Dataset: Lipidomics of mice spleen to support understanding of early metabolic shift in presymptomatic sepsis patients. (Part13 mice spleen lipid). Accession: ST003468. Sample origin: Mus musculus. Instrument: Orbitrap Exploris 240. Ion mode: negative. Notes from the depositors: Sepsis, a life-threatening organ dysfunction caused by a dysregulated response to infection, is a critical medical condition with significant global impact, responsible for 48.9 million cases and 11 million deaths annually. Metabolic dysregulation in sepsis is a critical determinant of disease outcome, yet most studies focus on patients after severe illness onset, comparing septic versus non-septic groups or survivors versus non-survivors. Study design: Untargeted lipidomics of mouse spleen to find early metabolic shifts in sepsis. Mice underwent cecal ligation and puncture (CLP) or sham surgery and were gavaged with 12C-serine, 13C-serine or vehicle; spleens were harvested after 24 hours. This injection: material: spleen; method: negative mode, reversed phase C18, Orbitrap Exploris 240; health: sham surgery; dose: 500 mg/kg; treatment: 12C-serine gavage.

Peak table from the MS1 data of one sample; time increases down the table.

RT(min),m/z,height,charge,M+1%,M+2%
9.87,880.606,9.1e5,1,50,16
9.87,984.042,8.9e5,1,64,77
9.87,966.112,8.7e5,-,-,-
9.87,1058.042,7.7e5,1,63,-
9.87,988.045,5.4e5,1,65,39
9.87,1037.982,4.4e5,1,74,73
9.87,1031.093,2.2e5,-,-,-
9.88,1028.160,1.0e6,1,61,29
9.88,1142.154,3.3e5,1,54,31
9.88,1035.984,3.0e5,1,79,-
9.89,1071.167,2.1e6,1,96,92
9.89,690.508,3.5e5,1,42,-
9.89,1061.137,2.9e5,1,96,-
9.90,1139.154,5.2e5,1,96,96
9.91,1088.159,4.1e5,1,94,104
9.93,968.103,6.6e5,1,61,-
9.93,967.109,6.0e5,-,-,-
9.93,1063.135,3.7e5,1,76,50
9.93,1113.135,2.5e5,1,101,92
9.94,956.072,2.9e5,1,77,-
9.94,976.133,2.2e5,-,-,-
9.95,947.178,5.9e5,1,79,72
9.95,793.555,2.7e5,1,33,-
9.96,221.842,4.1e5,-,-,-
9.96,958.071,4.0e5,1,65,61
9.96,970.103,3.3e5,1,53,-
9.96,1198.029,3.0e5,-,-,-
9.97,219.845,6.0e5,-,-,-
10.00,205.840,3.5e5,-,-,-
10.00,207.837,3.2e5,-,-,-
10.04,748.528,5.1e5,1,55,-
10.05,1021.183,1.9e6,1,68,49
10.05,1097.198,1.1e6,1,99,93
10.05,1046.200,5.6e5,1,94,81
10.06,1082.119,9.4e5,1,92,88
10.07,997.096,3.1e5,-,-,-
10.08,1019.182,1.4e6,1,95,-
10.09,983.205,1.3e6,1,91,81
10.09,1075.093,8.1e5,-,-,-
10.09,1053.168,8.0e5,1,101,85
